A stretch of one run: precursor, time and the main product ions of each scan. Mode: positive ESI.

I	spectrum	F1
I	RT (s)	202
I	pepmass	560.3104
560.315 [1.00]; 337.101 [0.13]; 558.337 [0.13]
259.090 [0.11]; 549.323 [0.10]; 549.808 [0.09]
349.203 [0.08]; 225.078 [0.07]; 403.142 [0.07]
316.124 [0.06]; 557.287 [0.06]; 456.140 [0.06]
177.116 [0.06]; 137.051 [0.06]; 166.088 [0.06]
317.089 [0.06]; 151.036 [0.06]; 277.093 [0.05]
346.082 [0.05]; 253.087 [0.05]; 321.129 [0.05]
209.121 [0.05]; 501.226 [0.05]; 219.163 [0.05]
348.194 [0.05]; 347.653 [0.05]; 449.348 [0.05]
545.177 [0.05]

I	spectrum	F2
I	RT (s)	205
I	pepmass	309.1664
309.167 [1.00]; 123.081 [0.10]; 307.147 [0.10]
307.119 [0.09]; 163.072 [0.09]; 307.188 [0.07]
166.022 [0.07]; 83.927 [0.07]; 147.115 [0.06]
199.043 [0.06]; 181.120 [0.06]; 98.985 [0.06]
249.104 [0.06]; 99.079 [0.06]; 273.170 [0.06]
105.070 [0.06]; 179.106 [0.06]; 251.106 [0.06]
251.142 [0.05]; 304.089 [0.05]; 111.046 [0.05]
125.093 [0.05]; 209.159 [0.05]; 236.091 [0.05]
242.071 [0.05]; 263.082 [0.05]; 215.099 [0.04]
113.980 [0.04]

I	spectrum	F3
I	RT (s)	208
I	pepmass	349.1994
349.200 [1.00]; 347.142 [0.06]; 347.189 [0.05]
153.088 [0.05]; 165.090 [0.04]; 347.259 [0.04]
251.122 [0.04]; 209.121 [0.04]; 264.058 [0.03]
139.074 [0.03]; 147.076 [0.03]; 243.066 [0.03]
289.156 [0.03]; 174.941 [0.03]; 143.104 [0.03]
207.150 [0.03]; 211.024 [0.03]; 342.154 [0.03]
164.102 [0.03]; 217.118 [0.03]; 223.063 [0.03]
257.130 [0.03]; 321.180 [0.03]; 333.148 [0.03]
147.047 [0.03]; 223.034 [0.03]; 249.187 [0.03]
117.068 [0.03]

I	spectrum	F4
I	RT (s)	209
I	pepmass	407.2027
407.206 [1.00]; 405.196 [0.25]; 251.123 [0.20]
387.174 [0.11]; 223.129 [0.09]; 389.190 [0.09]
183.066 [0.07]; 369.329 [0.07]; 399.122 [0.06]
91.046 [0.06]; 270.937 [0.06]; 369.241 [0.05]
125.097 [0.05]; 227.127 [0.05]; 155.084 [0.05]
295.072 [0.05]; 348.184 [0.05]; 328.158 [0.05]
340.052 [0.05]; 97.066 [0.05]; 351.178 [0.05]
125.065 [0.05]; 141.096 [0.05]; 168.112 [0.05]
373.178 [0.05]; 231.053 [0.04]; 402.103 [0.04]
127.079 [0.04]

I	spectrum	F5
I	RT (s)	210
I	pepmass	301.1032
301.102 [1.00]; 275.098 [0.19]; 299.141 [0.17]
169.063 [0.14]; 251.052 [0.11]; 281.083 [0.11]
169.112 [0.10]; 207.068 [0.10]; 179.105 [0.10]
194.087 [0.10]; 130.052 [0.09]; 139.076 [0.09]
119.015 [0.08]; 206.129 [0.08]; 223.135 [0.08]
263.160 [0.08]; 189.088 [0.08]; 183.071 [0.07]
283.205 [0.07]; 147.085 [0.07]; 158.155 [0.07]
173.133 [0.07]; 239.085 [0.07]; 144.000 [0.07]
182.067 [0.07]; 249.908 [0.07]; 99.044 [0.07]
133.058 [0.07]

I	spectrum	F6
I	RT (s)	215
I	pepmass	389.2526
389.252 [1.00]; 217.079 [0.20]; 387.240 [0.15]
387.179 [0.09]; 131.088 [0.08]; 218.083 [0.07]
371.255 [0.06]; 217.129 [0.05]; 371.192 [0.05]
203.152 [0.04]; 227.111 [0.04]; 286.060 [0.04]
218.068 [0.04]; 243.129 [0.04]; 215.066 [0.04]
245.080 [0.04]; 325.268 [0.04]; 345.077 [0.04]
273.025 [0.04]; 153.091 [0.03]; 205.135 [0.03]
353.146 [0.03]; 133.035 [0.03]; 135.083 [0.03]
235.090 [0.03]; 368.001 [0.03]; 373.195 [0.03]
188.058 [0.03]

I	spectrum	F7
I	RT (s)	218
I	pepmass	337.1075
337.105 [1.00]; 335.183 [0.10]; 225.110 [0.01]
197.009 [0.01]; 83.052 [0.01]; 86.096 [0.01]
319.190 [0.01]

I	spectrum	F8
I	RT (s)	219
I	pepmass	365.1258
363.211 [1.00]; 150.142 [0.44]; 149.105 [0.40]
161.094 [0.38]; 332.104 [0.36]; 243.100 [0.35]
363.129 [0.34]; 189.098 [0.32]; 306.850 [0.32]
304.147 [0.28]; 177.091 [0.27]; 144.088 [0.26]
332.077 [0.26]; 147.080 [0.25]; 205.116 [0.25]
338.118 [0.25]; 173.012 [0.23]; 245.069 [0.23]
313.185 [0.23]; 83.089 [0.23]; 129.070 [0.23]
195.072 [0.23]; 243.013 [0.22]; 307.143 [0.22]
324.992 [0.22]; 163.081 [0.21]; 89.070 [0.20]
155.184 [0.20]

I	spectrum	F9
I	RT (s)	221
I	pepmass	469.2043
469.203 [1.00]; 467.260 [0.28]; 467.304 [0.19]
449.297 [0.11]; 207.102 [0.09]; 466.247 [0.09]
251.129 [0.09]; 265.139 [0.08]; 347.104 [0.07]
417.187 [0.07]; 135.083 [0.07]; 362.070 [0.07]
207.149 [0.06]; 466.209 [0.06]; 467.178 [0.06]
427.660 [0.06]; 409.222 [0.06]; 183.041 [0.05]
158.095 [0.05]; 331.187 [0.05]; 235.896 [0.05]
348.237 [0.05]; 370.212 [0.05]; 405.175 [0.05]
449.147 [0.05]; 123.041 [0.05]; 195.117 [0.05]
231.058 [0.05]

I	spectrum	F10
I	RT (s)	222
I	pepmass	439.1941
439.195 [1.00]; 437.208 [0.41]; 437.290 [0.23]
437.253 [0.21]; 139.114 [0.15]; 275.158 [0.15]
436.257 [0.14]; 305.672 [0.14]; 130.069 [0.13]
329.059 [0.12]; 165.094 [0.12]; 239.127 [0.11]
189.045 [0.10]; 191.026 [0.10]; 195.053 [0.10]
186.087 [0.10]; 418.179 [0.10]; 173.079 [0.09]
299.051 [0.09]; 378.202 [0.09]; 145.080 [0.09]
370.182 [0.09]; 421.230 [0.08]; 209.068 [0.08]
265.099 [0.08]; 290.190 [0.08]; 331.211 [0.08]
395.151 [0.08]

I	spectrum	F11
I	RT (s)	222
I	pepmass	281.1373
281.137 [1.00]; 205.090 [0.16]; 269.141 [0.12]
217.115 [0.11]; 173.086 [0.11]; 177.127 [0.11]
250.128 [0.11]; 212.064 [0.10]; 222.076 [0.10]
213.087 [0.09]; 259.205 [0.09]; 86.097 [0.09]
197.007 [0.09]; 265.008 [0.09]; 166.091 [0.08]
187.089 [0.07]; 207.004 [0.07]; 236.865 [0.07]
263.204 [0.07]; 128.059 [0.07]; 241.069 [0.07]
160.937 [0.07]; 164.928 [0.07]; 218.895 [0.07]
246.153 [0.07]; 279.197 [0.07]; 165.095 [0.06]
237.038 [0.06]

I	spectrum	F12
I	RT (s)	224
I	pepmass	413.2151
413.216 [1.00]; 411.172 [0.33]; 83.049 [0.12]
209.115 [0.11]; 135.049 [0.09]; 380.133 [0.09]
259.010 [0.08]; 85.031 [0.07]; 306.108 [0.07]
293.145 [0.07]; 312.105 [0.07]; 411.097 [0.07]
375.250 [0.07]; 139.111 [0.06]; 253.062 [0.06]
212.269 [0.06]; 292.185 [0.06]; 385.176 [0.06]
411.268 [0.06]; 258.985 [0.06]; 363.783 [0.06]
369.038 [0.06]; 159.067 [0.06]; 166.093 [0.06]
283.099 [0.06]; 384.147 [0.06]; 137.092 [0.06]
189.086 [0.06]

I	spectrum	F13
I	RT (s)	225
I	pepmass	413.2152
413.214 [1.00]; 411.159 [0.47]; 395.203 [0.26]
411.210 [0.22]; 351.154 [0.19]; 253.095 [0.18]
375.226 [0.18]; 337.162 [0.15]; 297.168 [0.15]
404.695 [0.11]; 91.053 [0.11]; 197.086 [0.11]
205.096 [0.10]; 341.163 [0.10]; 203.133 [0.10]
157.091 [0.09]; 307.193 [0.09]; 319.142 [0.09]
377.170 [0.09]; 124.084 [0.09]; 173.130 [0.09]
189.129 [0.09]; 211.092 [0.09]; 142.092 [0.09]
143.113 [0.09]; 209.119 [0.09]; 215.095 [0.09]
255.126 [0.09]

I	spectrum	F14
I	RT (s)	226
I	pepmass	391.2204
373.223 [1.00]; 389.197 [0.67]; 245.136 [0.64]
231.124 [0.35]; 355.215 [0.23]; 217.146 [0.22]
175.094 [0.22]; 207.071 [0.21]; 367.116 [0.20]
261.213 [0.19]; 157.084 [0.17]; 374.223 [0.17]
218.149 [0.16]; 375.221 [0.16]; 123.080 [0.15]
193.122 [0.15]; 107.086 [0.15]; 305.124 [0.15]
320.079 [0.15]; 259.097 [0.14]; 389.249 [0.14]
265.078 [0.13]; 279.182 [0.13]; 371.212 [0.13]
129.053 [0.12]; 355.190 [0.12]; 165.089 [0.12]
353.227 [0.12]

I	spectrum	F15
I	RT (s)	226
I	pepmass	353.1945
353.193 [1.00]; 351.214 [0.76]; 351.142 [0.18]
291.158 [0.16]; 223.166 [0.13]; 293.178 [0.11]
85.065 [0.11]; 155.056 [0.11]; 177.128 [0.11]
247.103 [0.11]; 334.192 [0.11]; 333.205 [0.11]
183.098 [0.10]; 307.094 [0.10]; 179.105 [0.10]
221.163 [0.09]; 334.214 [0.09]; 119.082 [0.09]
159.067 [0.09]; 285.332 [0.09]; 209.079 [0.09]
311.136 [0.08]; 215.023 [0.08]; 297.156 [0.08]
330.049 [0.08]; 330.097 [0.08]; 97.068 [0.08]
197.124 [0.08]

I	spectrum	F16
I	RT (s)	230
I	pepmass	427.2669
427.263 [1.00]; 425.212 [0.15]; 425.251 [0.11]
425.353 [0.07]; 409.232 [0.07]; 149.120 [0.06]
161.096 [0.06]; 293.172 [0.06]; 331.161 [0.06]
217.098 [0.05]; 227.024 [0.05]; 344.219 [0.05]
348.755 [0.05]; 119.054 [0.05]; 111.087 [0.05]
206.116 [0.05]; 279.158 [0.05]; 192.090 [0.05]
301.080 [0.05]; 391.208 [0.05]; 167.981 [0.05]
265.198 [0.05]; 213.046 [0.04]; 315.104 [0.04]
139.112 [0.04]; 158.097 [0.04]; 253.018 [0.04]
407.203 [0.04]

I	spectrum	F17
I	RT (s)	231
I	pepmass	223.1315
205.054 [1.00]; 192.069 [0.53]; 105.037 [0.50]
201.086 [0.48]; 159.964 [0.47]; 213.113 [0.47]
171.057 [0.44]; 81.069 [0.41]; 105.020 [0.41]
159.012 [0.41]; 123.086 [0.39]; 95.048 [0.38]
215.024 [0.38]; 219.040 [0.38]; 151.095 [0.35]
205.163 [0.35]; 85.063 [0.33]; 171.035 [0.32]
199.066 [0.32]; 112.990 [0.30]; 182.953 [0.30]
213.079 [0.30]; 207.116 [0.29]; 187.033 [0.27]
99.043 [0.26]; 190.960 [0.26]; 146.975 [0.24]
207.139 [0.24]

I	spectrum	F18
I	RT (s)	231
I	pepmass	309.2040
309.202 [1.00]; 307.188 [0.24]; 147.119 [0.21]
293.216 [0.13]; 109.103 [0.11]; 187.111 [0.10]
191.115 [0.10]; 177.130 [0.09]; 183.073 [0.09]
231.055 [0.09]; 278.123 [0.08]; 123.080 [0.08]
273.183 [0.08]; 93.067 [0.08]; 100.081 [0.07]
222.058 [0.07]; 241.071 [0.07]; 203.196 [0.07]
205.108 [0.07]; 124.078 [0.06]; 290.173 [0.06]
291.201 [0.06]; 137.091 [0.06]; 238.079 [0.06]
113.100 [0.06]; 139.105 [0.06]; 207.138 [0.06]
283.151 [0.06]

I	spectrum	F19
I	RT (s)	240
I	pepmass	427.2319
427.227 [1.00]; 125.096 [0.13]; 225.118 [0.09]
173.113 [0.08]; 262.049 [0.08]; 149.055 [0.08]
227.127 [0.07]; 387.198 [0.07]; 425.250 [0.07]
177.089 [0.07]; 305.673 [0.07]; 267.122 [0.07]
99.077 [0.06]; 305.128 [0.06]; 294.215 [0.06]
389.236 [0.06]; 406.744 [0.06]; 135.079 [0.06]
377.115 [0.06]; 143.101 [0.05]; 163.083 [0.05]
217.080 [0.05]; 320.824 [0.05]; 351.186 [0.05]
377.218 [0.05]; 424.322 [0.05]; 160.985 [0.05]
424.266 [0.05]

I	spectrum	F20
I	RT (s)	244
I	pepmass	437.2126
435.272 [1.00]; 437.217 [0.82]; 435.238 [0.66]
435.166 [0.17]; 417.262 [0.15]; 365.161 [0.13]
123.041 [0.11]; 279.225 [0.10]; 187.151 [0.10]
403.167 [0.10]; 435.328 [0.09]; 244.101 [0.09]
207.103 [0.08]; 261.004 [0.08]; 251.134 [0.07]
326.210 [0.07]; 385.206 [0.07]; 399.079 [0.07]
173.118 [0.07]; 263.083 [0.07]; 351.131 [0.07]
159.047 [0.06]; 361.081 [0.06]; 337.120 [0.06]
394.815 [0.06]; 428.203 [0.06]; 151.094 [0.06]
266.131 [0.06]

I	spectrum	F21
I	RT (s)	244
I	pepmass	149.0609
149.061 [1.00]; 105.034 [0.19]

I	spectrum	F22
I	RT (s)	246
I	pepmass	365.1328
365.136 [1.00]; 363.184 [0.07]; 363.212 [0.04]
187.114 [0.03]; 180.083 [0.03]; 323.140 [0.03]
83.052 [0.02]; 190.051 [0.02]; 85.067 [0.02]
176.052 [0.02]; 99.047 [0.02]; 115.053 [0.02]
127.075 [0.02]; 153.125 [0.02]; 163.072 [0.02]
215.082 [0.02]; 288.078 [0.02]; 94.067 [0.02]
265.094 [0.02]; 278.216 [0.02]; 347.233 [0.02]
203.054 [0.02]; 231.120 [0.02]; 235.137 [0.02]
119.083 [0.02]; 305.226 [0.02]; 167.068 [0.02]
177.122 [0.02]

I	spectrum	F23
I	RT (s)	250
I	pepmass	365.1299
363.201 [1.00]; 262.168 [0.95]; 223.087 [0.65]
86.096 [0.49]; 274.189 [0.49]; 213.100 [0.46]
95.080 [0.44]; 85.064 [0.41]; 249.112 [0.41]
346.205 [0.40]; 141.093 [0.38]; 143.100 [0.38]
233.099 [0.38]; 303.138 [0.38]; 331.164 [0.38]
102.128 [0.36]; 347.184 [0.36]; 221.113 [0.35]
247.084 [0.35]; 305.176 [0.35]; 246.987 [0.33]
294.139 [0.33]; 363.142 [0.33]; 363.259 [0.33]
300.157 [0.32]; 125.059 [0.30]; 139.109 [0.30]
153.084 [0.30]

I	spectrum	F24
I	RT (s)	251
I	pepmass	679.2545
365.136 [1.00]; 337.104 [0.91]; 366.134 [0.34]
338.109 [0.14]; 471.174 [0.09]; 367.205 [0.07]
677.384 [0.07]; 227.056 [0.06]; 453.237 [0.06]
561.188 [0.06]; 363.204 [0.05]; 301.100 [0.05]
333.191 [0.05]; 409.205 [0.05]; 207.065 [0.05]
127.076 [0.05]; 633.283 [0.05]; 677.281 [0.05]
245.072 [0.05]; 193.100 [0.04]; 361.201 [0.04]
420.203 [0.04]; 469.684 [0.04]; 518.301 [0.04]
367.139 [0.04]; 390.111 [0.04]; 515.161 [0.04]
264.086 [0.04]

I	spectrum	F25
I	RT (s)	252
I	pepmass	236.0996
236.097 [1.00]; 125.097 [0.22]; 189.046 [0.21]
227.057 [0.13]; 83.088 [0.12]; 223.094 [0.11]
93.022 [0.11]; 97.105 [0.11]; 190.125 [0.11]
171.040 [0.10]; 189.107 [0.10]; 196.172 [0.10]
120.021 [0.10]; 213.026 [0.09]; 130.995 [0.09]
203.101 [0.09]; 212.121 [0.09]; 218.061 [0.09]
154.027 [0.08]; 98.108 [0.08]; 125.060 [0.08]
121.101 [0.07]; 183.030 [0.07]; 190.168 [0.07]
153.093 [0.07]; 209.018 [0.07]; 231.939 [0.07]
83.049 [0.06]

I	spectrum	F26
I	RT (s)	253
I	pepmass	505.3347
505.330 [1.00]; 502.291 [0.10]; 471.255 [0.07]
503.300 [0.07]; 503.223 [0.06]; 245.138 [0.05]
337.115 [0.05]; 467.183 [0.05]; 423.696 [0.04]
143.996 [0.04]; 175.101 [0.04]; 255.148 [0.04]
465.337 [0.04]; 135.080 [0.04]; 359.138 [0.04]
362.057 [0.04]; 485.278 [0.03]; 278.136 [0.03]
472.148 [0.03]; 108.088 [0.03]; 293.132 [0.03]
484.270 [0.03]; 273.975 [0.03]; 435.259 [0.03]
107.087 [0.03]; 128.072 [0.03]; 213.139 [0.03]
281.051 [0.03]

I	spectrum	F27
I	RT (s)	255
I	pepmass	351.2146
351.214 [1.00]; 349.200 [0.19]; 291.158 [0.07]
333.211 [0.06]; 135.083 [0.04]; 86.064 [0.04]
165.093 [0.04]; 185.135 [0.04]; 233.086 [0.04]
332.043 [0.04]; 349.156 [0.04]; 81.072 [0.04]
183.109 [0.04]; 318.216 [0.03]; 124.037 [0.03]
95.089 [0.03]; 133.104 [0.03]; 135.046 [0.03]
211.069 [0.03]; 267.024 [0.03]; 285.104 [0.03]
299.119 [0.03]; 349.360 [0.03]; 219.143 [0.03]
225.128 [0.03]; 305.087 [0.03]; 342.130 [0.03]
173.105 [0.03]

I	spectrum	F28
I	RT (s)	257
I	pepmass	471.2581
471.260 [1.00]; 121.065 [0.20]; 189.115 [0.19]
469.258 [0.17]; 468.235 [0.16]; 227.129 [0.15]
468.277 [0.13]; 417.265 [0.12]; 469.191 [0.12]
261.110 [0.12]; 178.971 [0.10]; 305.233 [0.10]
83.087 [0.10]; 415.215 [0.10]; 164.116 [0.09]
197.116 [0.09]; 245.136 [0.09]; 453.240 [0.09]
107.086 [0.09]; 269.145 [0.09]; 119.083 [0.08]
225.145 [0.08]; 439.285 [0.08]; 452.299 [0.08]
81.072 [0.08]; 191.105 [0.08]; 209.119 [0.08]
233.080 [0.08]

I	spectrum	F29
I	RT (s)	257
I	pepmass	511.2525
511.251 [1.00]; 509.275 [0.22]; 509.229 [0.20]
323.147 [0.05]; 329.054 [0.05]; 183.103 [0.05]
227.144 [0.05]; 308.191 [0.05]; 132.084 [0.05]
212.097 [0.05]; 257.185 [0.05]; 305.101 [0.05]
431.764 [0.04]; 408.181 [0.04]; 379.253 [0.04]
496.193 [0.04]; 509.179 [0.04]; 191.086 [0.04]
251.177 [0.04]; 188.064 [0.04]; 508.339 [0.04]
285.130 [0.04]; 303.162 [0.04]; 508.220 [0.04]
215.023 [0.04]; 247.040 [0.04]; 119.082 [0.03]
229.081 [0.03]

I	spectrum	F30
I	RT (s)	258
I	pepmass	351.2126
351.211 [1.00]; 349.203 [0.31]; 313.149 [0.07]
155.075 [0.06]; 335.138 [0.06]; 305.012 [0.06]
339.133 [0.06]; 169.103 [0.05]; 251.165 [0.05]
111.082 [0.05]; 189.066 [0.05]; 195.121 [0.05]
243.128 [0.05]; 202.106 [0.05]; 215.025 [0.05]
123.118 [0.04]; 333.293 [0.04]; 146.979 [0.04]
183.099 [0.04]; 125.099 [0.04]; 177.092 [0.04]
205.127 [0.04]; 210.113 [0.04]; 150.098 [0.04]
203.140 [0.04]; 251.130 [0.04]; 302.079 [0.04]
279.160 [0.04]

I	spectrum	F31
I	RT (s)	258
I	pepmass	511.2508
511.255 [1.00]; 509.299 [0.26]; 509.250 [0.18]
473.264 [0.13]; 143.085 [0.12]; 508.325 [0.11]
285.104 [0.10]; 324.149 [0.10]; 155.108 [0.10]
271.162 [0.10]; 105.039 [0.10]; 267.126 [0.10]
179.100 [0.09]; 184.830 [0.09]; 409.244 [0.09]
490.150 [0.09]; 245.141 [0.09]; 273.151 [0.09]
508.250 [0.09]; 509.162 [0.09]; 218.174 [0.08]
451.720 [0.08]; 154.022 [0.08]; 354.168 [0.08]
99.043 [0.07]; 377.086 [0.07]; 95.048 [0.07]
323.191 [0.07]

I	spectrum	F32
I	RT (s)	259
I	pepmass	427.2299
427.229 [1.00]; 425.264 [0.17]; 411.230 [0.13]
425.220 [0.12]; 149.062 [0.11]; 380.460 [0.11]
393.240 [0.11]; 209.116 [0.09]; 419.103 [0.09]
247.082 [0.08]; 387.219 [0.08]; 179.067 [0.07]
224.142 [0.07]; 171.101 [0.07]; 301.155 [0.07]
234.926 [0.07]; 80.951 [0.06]; 324.180 [0.06]
121.091 [0.06]; 280.911 [0.06]; 150.024 [0.06]
295.192 [0.06]; 347.196 [0.06]; 425.095 [0.06]
100.082 [0.06]; 165.051 [0.06]; 168.030 [0.06]
205.126 [0.06]

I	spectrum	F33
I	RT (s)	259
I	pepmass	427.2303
427.229 [1.00]; 425.277 [0.25]; 425.229 [0.24]
173.127 [0.20]; 80.064 [0.18]; 227.129 [0.15]
193.085 [0.14]; 159.107 [0.14]; 367.152 [0.11]
339.174 [0.10]; 400.152 [0.10]; 425.177 [0.10]
217.073 [0.10]; 247.087 [0.10]; 422.798 [0.10]
215.024 [0.09]; 217.123 [0.09]; 277.156 [0.09]
287.202 [0.09]; 293.200 [0.09]; 344.946 [0.09]
380.661 [0.09]; 425.670 [0.08]; 191.105 [0.08]
356.186 [0.08]; 213.107 [0.08]; 253.182 [0.08]
256.996 [0.08]

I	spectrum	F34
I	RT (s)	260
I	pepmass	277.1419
277.139 [1.00]; 263.055 [0.13]; 208.075 [0.12]
165.132 [0.11]; 191.070 [0.11]; 204.095 [0.11]
201.050 [0.10]; 170.126 [0.09]; 267.085 [0.09]
168.054 [0.09]; 233.085 [0.09]; 79.055 [0.08]
223.118 [0.08]; 191.145 [0.08]; 252.117 [0.08]
257.182 [0.07]; 231.927 [0.07]; 257.079 [0.06]
253.007 [0.06]; 262.188 [0.05]

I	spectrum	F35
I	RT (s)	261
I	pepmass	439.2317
439.228 [1.00]; 437.247 [0.14]; 125.057 [0.10]
125.099 [0.07]; 126.066 [0.07]; 177.108 [0.07]
325.304 [0.07]; 437.326 [0.07]; 251.129 [0.07]
311.209 [0.06]; 117.070 [0.06]; 133.103 [0.06]
185.123 [0.06]; 173.085 [0.06]; 263.126 [0.06]
437.154 [0.06]; 118.918 [0.06]; 149.055 [0.06]
209.153 [0.06]; 431.190 [0.06]; 95.087 [0.05]
308.156 [0.05]; 393.215 [0.05]; 85.064 [0.05]
175.112 [0.05]; 240.118 [0.05]; 309.162 [0.05]
320.103 [0.05]

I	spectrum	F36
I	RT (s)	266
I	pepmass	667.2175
353.100 [1.00]; 337.105 [0.54]; 354.102 [0.22]
338.109 [0.17]; 335.220 [0.05]; 337.195 [0.03]
339.107 [0.03]; 665.388 [0.03]; 365.136 [0.02]
151.116 [0.02]; 353.206 [0.02]; 366.138 [0.02]
355.106 [0.02]; 353.004 [0.02]; 174.106 [0.02]

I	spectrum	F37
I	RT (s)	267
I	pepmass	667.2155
353.101 [1.00]; 337.107 [0.47]; 354.103 [0.21]
338.104 [0.12]; 665.355 [0.07]; 665.401 [0.07]
353.194 [0.03]; 355.112 [0.03]; 477.308 [0.03]
451.217 [0.03]; 339.111 [0.03]; 605.595 [0.03]
349.191 [0.03]; 454.659 [0.03]; 313.837 [0.03]
429.215 [0.03]; 461.291 [0.03]; 597.187 [0.03]
337.198 [0.03]; 472.847 [0.03]; 223.132 [0.02]
235.090 [0.02]; 382.152 [0.02]; 157.088 [0.02]
353.270 [0.02]; 469.201 [0.02]; 477.211 [0.02]
307.164 [0.02]

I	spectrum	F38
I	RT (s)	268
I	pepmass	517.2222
142.938 [1.00]; 517.221 [0.56]; 499.308 [0.23]
480.300 [0.20]; 373.220 [0.15]; 498.302 [0.15]
515.271 [0.14]; 481.284 [0.12]; 514.360 [0.11]
397.271 [0.11]; 497.306 [0.10]; 149.124 [0.10]
115.037 [0.09]; 141.089 [0.08]; 437.264 [0.08]
287.087 [0.08]; 501.323 [0.08]; 147.115 [0.07]
508.766 [0.07]; 122.037 [0.07]; 141.071 [0.07]
312.207 [0.07]; 133.077 [0.07]; 233.078 [0.07]
271.165 [0.07]; 99.083 [0.06]; 161.095 [0.06]
253.101 [0.06]

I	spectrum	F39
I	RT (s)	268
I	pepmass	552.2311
529.213 [1.00]; 549.312 [0.49]; 413.235 [0.45]
550.308 [0.44]; 530.218 [0.36]; 337.101 [0.32]
549.259 [0.31]; 395.228 [0.24]; 511.196 [0.21]
549.380 [0.17]; 201.167 [0.17]; 225.119 [0.16]
338.101 [0.16]; 531.218 [0.15]; 547.218 [0.15]
237.153 [0.14]; 293.138 [0.14]; 431.255 [0.14]
240.137 [0.13]; 494.205 [0.13]; 189.086 [0.13]
309.197 [0.12]; 397.238 [0.12]; 176.074 [0.11]
516.287 [0.11]; 529.148 [0.11]; 320.125 [0.11]
424.237 [0.11]

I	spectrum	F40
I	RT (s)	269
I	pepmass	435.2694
435.274 [1.00]; 433.258 [0.25]; 293.146 [0.10]
179.071 [0.09]; 391.179 [0.09]; 228.139 [0.08]
174.115 [0.08]; 299.076 [0.08]; 416.238 [0.08]
375.184 [0.08]; 199.028 [0.07]; 402.227 [0.07]
399.204 [0.07]; 151.076 [0.07]; 206.017 [0.07]
416.489 [0.07]; 253.104 [0.06]; 204.187 [0.06]
234.117 [0.06]; 320.185 [0.06]; 369.150 [0.06]
411.193 [0.06]; 229.075 [0.06]; 401.317 [0.06]
99.042 [0.06]; 211.153 [0.06]; 433.126 [0.06]
141.043 [0.06]

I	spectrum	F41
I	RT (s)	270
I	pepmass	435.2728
435.270 [1.00]; 433.257 [0.26]; 433.206 [0.15]
179.104 [0.08]; 221.159 [0.07]; 327.191 [0.07]
335.169 [0.07]; 341.134 [0.07]; 227.070 [0.06]
245.154 [0.06]; 389.228 [0.06]; 419.448 [0.06]
233.071 [0.06]; 278.113 [0.06]; 433.300 [0.06]
241.072 [0.05]; 417.261 [0.05]; 276.174 [0.05]
249.093 [0.05]; 403.073 [0.05]; 249.148 [0.05]
125.096 [0.04]; 287.196 [0.04]; 361.207 [0.04]
184.123 [0.04]; 191.100 [0.04]; 239.065 [0.04]
163.115 [0.04]

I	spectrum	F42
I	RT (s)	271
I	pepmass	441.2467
439.230 [1.00]; 441.251 [0.20]; 245.072 [0.19]
342.101 [0.17]; 283.160 [0.15]; 133.102 [0.15]
99.042 [0.14]; 99.080 [0.11]; 186.135 [0.11]
434.010 [0.11]; 159.118 [0.10]; 253.143 [0.10]
367.248 [0.10]; 417.175 [0.09]; 217.183 [0.09]
287.949 [0.09]; 301.101 [0.09]; 397.265 [0.09]
233.075 [0.09]; 250.164 [0.09]; 309.203 [0.09]
380.123 [0.09]; 136.005 [0.08]; 185.083 [0.08]
189.111 [0.08]; 197.119 [0.08]; 226.110 [0.08]
318.163 [0.08]

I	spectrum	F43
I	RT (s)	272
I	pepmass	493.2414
493.246 [1.00]; 305.138 [0.10]; 491.238 [0.10]
249.109 [0.08]; 337.097 [0.08]; 307.196 [0.07]
491.290 [0.07]; 215.025 [0.06]; 103.895 [0.06]
473.217 [0.06]; 166.101 [0.06]; 180.104 [0.06]
343.157 [0.06]; 177.020 [0.05]; 205.084 [0.05]
283.139 [0.05]; 121.025 [0.05]; 137.131 [0.05]
149.060 [0.05]; 297.127 [0.05]; 131.085 [0.05]
181.096 [0.05]; 230.152 [0.05]; 345.202 [0.05]
164.108 [0.05]; 276.153 [0.05]; 476.272 [0.05]
135.082 [0.05]

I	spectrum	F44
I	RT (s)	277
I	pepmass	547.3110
337.103 [1.00]; 529.304 [0.50]; 227.125 [0.42]
511.288 [0.41]; 545.345 [0.36]; 338.114 [0.25]
189.111 [0.24]; 387.202 [0.23]; 545.267 [0.23]
157.086 [0.23]; 233.083 [0.23]; 213.111 [0.22]
387.241 [0.22]; 342.198 [0.19]; 373.223 [0.19]
234.089 [0.17]; 401.214 [0.14]; 512.320 [0.14]
513.277 [0.13]; 136.084 [0.13]; 125.063 [0.13]
125.097 [0.12]; 318.158 [0.12]; 388.270 [0.12]
111.078 [0.12]; 411.274 [0.12]; 203.141 [0.11]
362.155 [0.11]

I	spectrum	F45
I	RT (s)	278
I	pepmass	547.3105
337.103 [1.00]; 227.127 [0.68]; 545.346 [0.59]
369.233 [0.41]; 387.206 [0.40]; 529.297 [0.40]
511.292 [0.37]; 245.137 [0.31]; 373.224 [0.25]
341.195 [0.20]; 359.207 [0.20]; 387.243 [0.20]
545.306 [0.19]; 323.177 [0.18]; 545.267 [0.18]
531.290 [0.17]; 527.285 [0.17]; 338.104 [0.15]
349.169 [0.15]; 401.219 [0.15]; 143.069 [0.15]
502.256 [0.15]; 530.301 [0.15]; 233.078 [0.14]
266.197 [0.14]; 125.062 [0.14]; 333.169 [0.13]
371.244 [0.13]

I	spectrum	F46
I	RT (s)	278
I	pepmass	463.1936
463.192 [1.00]; 461.255 [0.12]; 241.147 [0.08]
460.288 [0.07]; 207.103 [0.07]; 247.034 [0.07]
460.969 [0.06]; 347.097 [0.06]; 409.728 [0.06]
343.058 [0.06]; 443.272 [0.06]; 274.183 [0.05]
157.053 [0.05]; 175.111 [0.05]; 321.175 [0.05]
268.113 [0.05]; 323.181 [0.05]; 436.263 [0.05]
197.150 [0.05]; 355.261 [0.05]; 458.409 [0.05]
111.117 [0.05]; 204.911 [0.05]; 442.105 [0.05]
165.022 [0.04]; 237.111 [0.04]; 267.205 [0.04]
288.172 [0.04]

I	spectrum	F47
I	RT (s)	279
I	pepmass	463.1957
463.197 [1.00]; 167.072 [0.09]; 329.216 [0.08]
209.118 [0.08]; 243.122 [0.07]; 460.265 [0.07]
412.671 [0.07]; 236.103 [0.07]; 419.162 [0.07]
183.094 [0.06]; 333.163 [0.06]; 157.031 [0.06]
348.107 [0.06]; 389.216 [0.06]; 447.304 [0.06]
347.113 [0.06]; 371.213 [0.05]; 432.207 [0.05]
153.124 [0.05]; 221.059 [0.05]; 363.165 [0.05]
162.027 [0.05]; 203.132 [0.05]; 313.249 [0.05]
384.174 [0.05]; 428.333 [0.05]; 443.259 [0.05]
179.188 [0.05]

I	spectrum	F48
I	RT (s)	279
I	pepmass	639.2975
639.300 [1.00]; 637.343 [0.11]; 323.189 [0.09]
337.108 [0.08]; 451.188 [0.08]; 292.167 [0.07]
345.212 [0.06]; 637.269 [0.06]; 143.089 [0.06]
211.089 [0.06]; 397.175 [0.06]; 157.091 [0.05]
349.116 [0.05]; 390.224 [0.05]; 167.145 [0.05]
180.142 [0.05]; 362.672 [0.05]; 428.911 [0.05]
471.187 [0.05]; 178.043 [0.05]; 265.079 [0.05]
365.140 [0.05]; 221.149 [0.05]; 385.178 [0.05]
430.208 [0.05]; 322.165 [0.05]; 338.103 [0.05]
415.999 [0.05]

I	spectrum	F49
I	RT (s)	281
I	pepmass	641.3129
641.313 [1.00]; 639.335 [0.27]; 639.300 [0.23]
639.249 [0.12]; 423.200 [0.11]; 437.232 [0.11]
337.101 [0.11]; 189.118 [0.09]; 181.104 [0.09]
227.129 [0.09]; 110.907 [0.08]; 286.243 [0.08]
536.114 [0.08]; 193.113 [0.08]; 621.334 [0.08]
441.197 [0.07]; 607.320 [0.07]; 165.089 [0.07]
307.201 [0.07]; 495.244 [0.07]; 582.354 [0.07]
637.326 [0.07]; 195.138 [0.06]; 247.102 [0.06]
251.123 [0.06]; 460.717 [0.06]; 582.306 [0.06]
235.132 [0.06]

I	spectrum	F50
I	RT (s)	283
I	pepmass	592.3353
227.131 [1.00]; 337.107 [1.00]; 213.111 [0.88]
277.175 [0.80]; 557.302 [0.80]; 589.312 [0.73]
351.226 [0.72]; 409.180 [0.69]; 154.127 [0.68]
451.239 [0.61]; 590.285 [0.61]; 223.116 [0.60]
377.198 [0.53]; 120.078 [0.51]; 401.217 [0.48]
367.005 [0.47]; 132.090 [0.44]; 332.175 [0.42]
458.264 [0.42]; 349.193 [0.41]; 521.339 [0.41]
305.172 [0.40]; 519.153 [0.40]; 532.215 [0.40]
177.090 [0.39]; 84.008 [0.38]; 125.095 [0.38]
296.258 [0.38]

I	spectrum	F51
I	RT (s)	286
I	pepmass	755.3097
755.316 [1.00]; 695.292 [0.22]; 635.271 [0.17]
253.158 [0.16]; 228.141 [0.16]; 696.317 [0.15]
658.165 [0.14]; 753.408 [0.13]; 180.093 [0.11]
227.122 [0.11]; 395.176 [0.11]; 320.195 [0.11]
669.266 [0.11]; 515.246 [0.11]; 271.171 [0.10]
753.492 [0.10]; 752.484 [0.10]; 313.952 [0.09]
447.266 [0.09]; 547.077 [0.09]; 191.088 [0.09]
383.277 [0.09]; 203.033 [0.08]; 324.215 [0.08]
439.319 [0.08]; 636.292 [0.08]; 694.452 [0.08]
369.173 [0.08]

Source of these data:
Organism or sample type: Homo sapiens
Acquired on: maXis
Material: feces
Dataset: Danone fermentation study
Keywords: fecal, fermentation, fermented foods
MassIVE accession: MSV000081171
